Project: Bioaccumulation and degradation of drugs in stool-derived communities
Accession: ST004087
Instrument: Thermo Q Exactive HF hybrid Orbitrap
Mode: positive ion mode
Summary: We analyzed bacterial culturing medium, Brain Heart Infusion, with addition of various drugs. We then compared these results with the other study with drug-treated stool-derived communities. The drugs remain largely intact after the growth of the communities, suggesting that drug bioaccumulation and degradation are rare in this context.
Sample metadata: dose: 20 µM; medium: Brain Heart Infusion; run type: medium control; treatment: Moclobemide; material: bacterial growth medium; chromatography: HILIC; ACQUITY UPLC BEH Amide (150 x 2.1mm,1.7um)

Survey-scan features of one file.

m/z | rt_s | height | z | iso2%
313.162 | 103 | 1.7e6 | - | -
589.120 | 103 | 1.5e6 | - | -
350.156 | 103 | 1.2e6 | - | -
107.071 | 103 | 1.0e6 | - | -
319.161 | 103 | 9.3e5 | - | -
269.186 | 103 | 8.4e5 | - | -
163.087 | 103 | 7.0e5 | - | -
534.103 | 103 | 6.9e5 | - | -
87.092 | 103 | 6.5e5 | - | -
67.276 | 103 | 6.3e5 | - | -
152.071 | 103 | 5.7e5 | - | -
213.135 | 103 | 5.6e5 | - | -
130.159 | 103 | 5.4e5 | - | -
134.071 | 103 | 4.8e5 | - | -
89.507 | 103 | 4.3e5 | - | -
186.149 | 103 | 4.2e5 | - | -
212.074 | 103 | 3.8e5 | - | -
381.163 | 103 | 4.6e6 | 1 | -
213.087 | 103 | 1.2e6 | - | -
245.128 | 103 | 8.5e5 | - | -
60.081 | 103 | 7.9e5 | - | -
144.113 | 103 | 6.3e5 | - | -
130.050 | 103 | 3.6e5 | - | -
128.107 | 104 | 3.0e6 | - | -
522.103 | 104 | 2.0e6 | - | -
467.200 | 104 | 1.0e6 | - | -
141.001 | 104 | 9.5e5 | - | -
369.032 | 104 | 4.5e5 | - | -
242.118 | 104 | 3.8e5 | - | -
215.093 | 104 | 4.5e6 | - | -
158.027 | 104 | 1.4e6 | - | -
136.076 | 104 | 1.3e6 | - | -
201.087 | 104 | 1.1e6 | - | -
296.033 | 104 | 9.2e5 | - | -
195.161 | 104 | 8.1e5 | - | -
251.176 | 104 | 4.6e5 | - | -
113.726 | 105 | 1.9e6 | - | -
186.124 | 105 | 8.3e5 | - | -
635.162 | 105 | 6.2e5 | - | -
67.277 | 105 | 5.2e5 | - | -
193.064 | 105 | 4.2e5 | - | -
104.925 | 105 | 3.4e5 | - | -
110.020 | 105 | 3.7e6 | - | -
261.145 | 105 | 8.7e5 | - | -
113.724 | 105 | 8.5e5 | - | -
327.050 | 105 | 9.5e5 | - | -
103.131 | 105 | 9.4e5 | - | -
230.144 | 106 | 3.9e6 | - | -
435.082 | 106 | 2.1e6 | - | -
136.048 | 106 | 1.2e6 | - | -
440.109 | 106 | 1.2e6 | - | -
125.090 | 106 | 7.1e5 | - | -
100.087 | 106 | 4.8e5 | - | -
102.092 | 106 | 3.0e6 | - | -
127.087 | 106 | 1.1e6 | - | -
255.017 | 107 | 1.2e6 | - | -
213.991 | 107 | 8.0e5 | - | -
292.129 | 107 | 1.2e6 | - | -
139.123 | 107 | 7.4e5 | - | -
175.119 | 107 | 4.2e5 | - | -
89.042 | 107 | 3.5e6 | - | -
106.069 | 107 | 3.0e6 | - | -
224.012 | 107 | 7.4e5 | - | -
181.988 | 107 | 6.4e5 | - | -
312.192 | 108 | 1.9e6 | - | -
247.119 | 108 | 8.2e5 | - | -
164.057 | 108 | 6.0e5 | - | -
207.207 | 109 | 4.3e6 | - | -
60.081 | 109 | 2.1e6 | - | -
170.129 | 109 | 5.5e5 | - | -
287.889 | 109 | 3.8e5 | - | -
188.128 | 109 | 4.4e6 | - | -
81.034 | 109 | 3.2e6 | - | -
103.810 | 109 | 3.2e6 | 3 | -
104.407 | 109 | 1.9e6 | - | -
103.809 | 109 | 1.9e6 | - | -
112.087 | 109 | 9.7e5 | - | -
139.988 | 109 | 7.9e5 | - | -
200.092 | 109 | 5.5e5 | - | -
104.405 | 109 | 3.4e6 | - | -
289.012 | 109 | 7.2e5 | - | -
154.990 | 110 | 1.0e6 | - | -
328.915 | 110 | 9.5e5 | - | -
89.507 | 110 | 6.3e5 | - | -
330.038 | 110 | 6.0e5 | - | -
251.175 | 110 | 1.4e6 | - | -
189.087 | 110 | 3.9e5 | - | -
139.087 | 111 | 4.6e6 | - | -
72.081 | 111 | 4.0e6 | - | -
156.102 | 111 | 1.0e6 | - | -
103.131 | 111 | 9.0e5 | - | -
270.095 | 111 | 5.9e5 | - | -
85.076 | 111 | 3.7e6 | - | -
190.107 | 111 | 2.3e6 | - | -
285.160 | 111 | 1.5e6 | 1 | -
313.143 | 111 | 9.6e5 | - | -
97.969 | 111 | 6.6e5 | - | -
272.161 | 111 | 6.3e5 | - | -
485.308 | 111 | 4.5e5 | - | -
247.108 | 111 | 4.5e5 | - | -
